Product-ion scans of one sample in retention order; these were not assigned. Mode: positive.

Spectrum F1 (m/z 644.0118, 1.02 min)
144.977[8]
212.917[8]
351.960[10]
396.975[5]
417.770[4]
421.849[5]
439.997[6]
442.064[6]
455.991[4]
475.868[5]
520.446[7]
521.995[5]
524.733[5]
539.966[3]
540.716[6]
582.044[8]
597.948[7]
602.030[8]
602.973[6]
603.033[11]
618.955[4]
622.677[5]
640.028[7]
641.000[2]
644.010[100]

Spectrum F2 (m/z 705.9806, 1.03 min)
170.012[10]
371.418[6]
448.848[10]
477.989[4]
538.003[9]
542.295[6]
562.026[7]
582.016[5]
601.502[4]
602.007[41]
603.020[8]
613.191[5]
618.972[8]
642.615[7]
644.003[100]
645.018[28]
646.047[5]
646.217[5]
657.980[5]
659.975[4]
665.966[7]
685.973[10]
705.980[86]

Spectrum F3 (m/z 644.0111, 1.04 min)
226.974[5]
232.990[7]
265.820[4]
313.936[5]
329.935[4]
413.987[6]
421.744[5]
455.932[5]
455.982[7]
457.980[5]
469.183[6]
476.969[7]
488.817[5]
518.011[5]
522.992[6]
538.011[6]
540.011[5]
560.772[4]
569.742[7]
583.005[4]
584.030[4]
597.961[5]
598.694[6]
602.019[42]
602.911[5]
622.041[4]
640.980[4]
644.009[100]

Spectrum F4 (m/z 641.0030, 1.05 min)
300.983[13]
306.136[10]
416.007[9]
440.913[8]
492.714[5]
517.982[7]
518.021[5]
519.991[6]
520.024[10]
522.008[8]
534.020[10]
562.007[11]
582.009[23]
583.031[6]
602.020[100]
603.028[5]
604.011[8]
605.533[5]
637.955[4]
638.693[4]
641.006[7]

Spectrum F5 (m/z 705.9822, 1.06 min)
225.998[14]
395.961[6]
479.009[10]
517.989[7]
542.016[6]
581.999[8]
583.023[20]
595.968[13]
601.945[8]
602.019[43]
602.048[31]
603.038[9]
604.015[10]
619.957[8]
621.985[5]
622.024[9]
622.408[18]
643.934[9]
644.012[100]
645.011[11]
646.016[12]
646.962[6]
648.193[5]
677.975[5]
685.988[7]
689.990[8]
694.777[10]
705.978[62]

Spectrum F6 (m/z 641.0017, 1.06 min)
162.966[14]
256.184[9]
277.913[7]
372.969[11]
458.010[10]
468.832[5]
479.991[11]
505.272[10]
507.108[10]
518.013[6]
538.008[8]
539.984[6]
542.277[7]
583.000[9]
601.938[6]
602.023[100]
603.030[20]
612.682[9]
617.110[12]
621.013[11]
622.045[12]
623.002[7]
623.996[4]
633.290[4]

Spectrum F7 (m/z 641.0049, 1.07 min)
309.999[16]
318.012[13]
318.803[6]
322.101[9]
377.919[10]
394.126[17]
460.732[9]
518.047[12]
540.011[8]
580.117[17]
602.015[100]
602.129[17]
603.584[8]
604.097[6]
607.211[7]
622.063[10]
631.514[14]
641.005[26]

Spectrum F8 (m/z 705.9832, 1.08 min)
149.024[11]
175.037[7]
328.917[7]
339.223[7]
433.903[5]
468.807[10]
477.973[16]
518.007[10]
519.068[10]
520.027[5]
582.044[9]
601.939[13]
602.026[71]
602.135[10]
606.134[5]
634.587[9]
637.991[9]
638.991[8]
643.958[18]
644.017[100]
645.028[11]
659.968[12]
665.981[11]
686.982[11]
705.986[80]

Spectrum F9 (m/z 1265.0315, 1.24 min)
351.137[5]
436.823[10]
482.941[10]
500.949[11]
545.234[5]
555.770[9]
602.961[9]
621.901[9]
643.877[7]
644.011[100]
645.006[20]
646.008[9]
706.998[16]
770.847[8]
857.315[7]
869.028[6]
910.949[8]
931.847[15]
948.787[5]
1096.458[7]
1162.377[8]

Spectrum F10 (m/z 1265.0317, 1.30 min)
356.201[5]
433.171[8]
550.754[6]
551.815[6]
609.055[6]
622.026[5]
644.005[100]
644.089[11]
644.265[5]
645.016[24]
646.003[4]
647.722[7]
761.328[6]
1044.924[4]
1085.814[5]
1122.221[3]
1252.676[5]

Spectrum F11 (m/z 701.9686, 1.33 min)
288.809[7]
554.006[10]
595.970[11]
602.028[14]
623.912[7]
639.961[6]
644.005[100]
644.978[13]
645.021[9]
646.014[12]
667.208[7]
685.988[4]
692.199[6]

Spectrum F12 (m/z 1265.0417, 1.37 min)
287.140[13]
476.779[4]
532.936[5]
595.790[3]
622.014[7]
637.159[5]
644.015[100]
644.901[8]
645.027[27]
646.008[6]
701.714[3]
1042.550[7]
1076.783[4]
1082.778[4]
1108.419[5]
1136.183[5]
1211.700[10]

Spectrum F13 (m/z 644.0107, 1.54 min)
229.931[14]
288.949[10]
303.952[8]
304.863[20]
335.925[8]
348.846[9]
366.939[15]
394.016[8]
395.952[9]
398.299[13]
405.068[10]
455.985[22]
477.979[11]
479.989[13]
517.997[21]
519.972[8]
520.981[13]
538.018[33]
540.007[12]
542.021[10]
582.010[27]
582.225[8]
601.777[11]
602.029[92]
603.042[14]
622.041[11]
641.992[9]
644.006[100]

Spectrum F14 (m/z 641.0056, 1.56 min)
207.952[9]
230.972[6]
281.976[10]
308.792[5]
351.149[6]
445.881[4]
457.029[6]
458.846[3]
475.995[7]
497.969[6]
541.031[7]
542.007[12]
576.942[5]
582.013[17]
600.047[7]
601.943[4]
602.025[100]
603.039[14]
603.397[5]
617.990[11]
619.957[5]
637.958[8]
638.992[7]

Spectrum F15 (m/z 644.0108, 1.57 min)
263.959[11]
291.949[11]
305.921[9]
332.948[11]
363.218[5]
372.993[10]
452.096[11]
457.661[9]
477.980[9]
517.991[13]
519.984[8]
529.159[8]
540.019[15]
558.022[4]
563.034[7]
578.128[11]
581.944[6]
582.019[17]
583.030[14]
599.899[4]
602.029[88]
603.028[12]
604.022[4]
619.968[13]
639.946[5]
644.010[100]

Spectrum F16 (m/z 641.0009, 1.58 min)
287.073[9]
300.905[12]
435.987[10]
458.830[12]
460.162[16]
475.008[22]
475.982[17]
479.969[7]
485.131[12]
516.988[10]
522.138[12]
539.952[8]
540.020[12]
582.037[36]
582.092[14]
582.854[19]
602.031[100]
603.025[21]
604.025[11]
638.003[15]
640.995[32]

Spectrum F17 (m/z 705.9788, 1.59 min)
175.030[6]
245.060[9]
260.841[5]
273.146[7]
288.931[11]
361.995[7]
394.873[8]
501.095[8]
508.984[9]
538.005[6]
575.960[12]
582.090[13]
599.963[7]
602.025[33]
612.105[7]
619.977[9]
623.046[6]
644.011[100]
645.012[15]
661.951[7]
665.966[6]
677.987[7]
685.948[12]
685.982[13]
686.034[10]
687.826[12]
689.982[6]
705.976[74]

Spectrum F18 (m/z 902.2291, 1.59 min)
186.916[14]
196.899[16]
238.826[18]
246.937[11]
281.207[39]
282.213[11]
481.077[7]
538.780[5]
610.818[8]
622.021[11]
625.012[6]
644.015[100]
644.078[14]
645.024[13]
660.000[9]
675.956[8]
700.337[11]
724.944[14]
744.076[7]
748.711[7]
750.912[13]

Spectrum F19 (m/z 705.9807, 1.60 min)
299.899[9]
302.907[12]
316.954[9]
374.838[8]
415.996[7]
423.861[11]
498.002[7]
518.019[6]
540.012[9]
540.200[11]
573.973[9]
582.024[17]
584.689[9]
602.029[77]
603.012[15]
603.065[7]
617.967[10]
622.018[20]
626.026[11]
639.949[7]
639.986[8]
644.014[100]
645.014[9]
645.237[9]
682.940[9]
685.989[6]
686.963[7]
705.982[76]

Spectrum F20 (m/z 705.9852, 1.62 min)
184.068[9]
191.951[7]
278.876[7]
371.965[8]
374.857[7]
378.943[12]
390.841[9]
417.914[8]
467.926[11]
521.871[7]
536.210[7]
562.040[8]
575.935[8]
599.974[11]
602.029[66]
603.024[20]
604.036[9]
619.962[7]
628.059[9]
637.903[7]
639.951[6]
644.010[96]
644.982[7]
645.024[11]
677.926[13]
685.969[8]
686.959[9]
705.981[100]

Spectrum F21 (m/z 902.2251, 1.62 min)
149.040[9]
278.844[6]
281.212[16]
282.211[11]
283.109[15]
314.901[10]
468.087[16]
482.703[7]
501.887[11]
564.708[12]
584.998[8]
622.031[6]
643.956[6]
644.015[100]
645.010[14]
645.042[10]
676.682[6]
705.978[5]
729.919[7]
784.931[6]
799.661[4]

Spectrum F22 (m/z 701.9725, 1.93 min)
343.234[14]
450.756[10]
467.847[17]
519.885[8]
530.533[7]
539.992[8]
561.103[18]
575.296[9]
602.016[25]
609.883[9]
622.003[7]
644.016[100]
644.981[9]
645.021[36]
647.320[5]
659.984[12]

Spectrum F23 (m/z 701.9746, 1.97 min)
348.778[11]
429.227[13]
439.974[10]
479.756[12]
491.968[9]
554.823[9]
565.151[18]
565.968[16]
600.810[12]
602.014[28]
623.014[13]
644.011[100]
645.004[14]
660.023[19]

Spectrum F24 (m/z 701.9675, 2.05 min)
161.199[5]
162.920[10]
282.875[19]
432.972[12]
445.207[13]
447.781[9]
489.207[8]
518.002[8]
519.998[7]
582.034[7]
583.020[10]
588.699[5]
602.032[53]
604.034[6]
630.999[10]
637.815[5]
641.243[8]
642.308[5]
643.927[10]
644.007[100]
644.976[10]
657.994[5]
665.066[11]
680.018[6]
685.991[13]
697.980[15]

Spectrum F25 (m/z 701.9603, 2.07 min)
174.915[18]
218.035[15]
335.118[17]
349.886[15]
436.690[11]
451.437[8]
472.781[14]
521.721[5]
521.981[12]
561.947[10]
582.040[10]
602.027[54]
613.965[9]
622.031[5]
623.024[12]
627.349[5]
639.445[8]
644.010[100]
645.001[30]

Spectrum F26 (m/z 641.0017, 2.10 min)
154.999[5]
212.916[8]
329.986[7]
331.211[10]
333.055[4]
337.096[6]
417.960[7]
423.846[5]
455.978[5]
457.924[5]
467.821[4]
488.806[6]
518.006[8]
529.679[7]
540.015[4]
557.975[6]
562.013[5]
602.027[100]
603.032[5]
603.996[3]
616.800[6]
617.938[6]
618.001[10]
619.955[16]
622.027[13]
625.795[3]
641.002[9]

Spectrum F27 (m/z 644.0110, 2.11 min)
182.942[8]
270.925[9]
271.971[7]
355.169[10]
370.963[7]
378.875[7]
412.977[8]
415.968[9]
453.017[7]
455.997[19]
475.994[7]
502.062[8]
517.140[8]
518.013[8]
540.006[9]
562.005[10]
582.018[10]
582.941[7]
599.740[10]
599.949[7]
602.018[61]
602.100[8]
602.970[12]
603.054[7]
604.004[10]
639.969[15]
641.920[7]
644.015[100]

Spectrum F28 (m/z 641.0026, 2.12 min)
98.055[12]
310.017[13]
344.182[11]
371.958[18]
448.905[15]
455.957[7]
468.821[7]
470.752[10]
474.061[16]
515.547[10]
517.995[6]
526.078[8]
539.042[16]
539.997[6]
541.228[10]
543.142[5]
575.039[7]
582.025[12]
583.043[10]
585.019[9]
602.018[100]
603.031[27]
619.900[8]
619.965[10]
622.013[10]

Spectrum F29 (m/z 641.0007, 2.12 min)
122.159[4]
286.260[11]
302.947[10]
326.984[5]
329.000[10]
446.288[5]
449.725[12]
472.882[8]
518.013[9]
522.711[5]
528.834[5]
540.010[9]
581.995[7]
582.028[6]
595.075[6]
599.938[9]
602.031[100]
603.045[22]
603.350[4]
604.032[6]
605.015[6]
619.963[4]
621.832[7]
622.042[8]
623.995[7]
633.011[10]
637.979[9]

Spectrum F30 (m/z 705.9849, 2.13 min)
171.005[17]
228.966[10]
342.834[7]
353.961[7]
361.961[9]
419.945[10]
430.182[9]
455.993[9]
459.049[8]
460.071[6]
469.708[6]
471.220[9]
498.957[11]
540.020[9]
581.291[12]
582.011[12]
584.031[6]
602.019[35]
603.051[7]
606.832[4]
644.016[100]
645.015[8]
645.059[7]
650.090[7]
685.967[16]
705.986[40]

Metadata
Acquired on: maXis
Method: reverse phase C18, ESI positive, maXis Q-TOF
Run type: blank
Dataset: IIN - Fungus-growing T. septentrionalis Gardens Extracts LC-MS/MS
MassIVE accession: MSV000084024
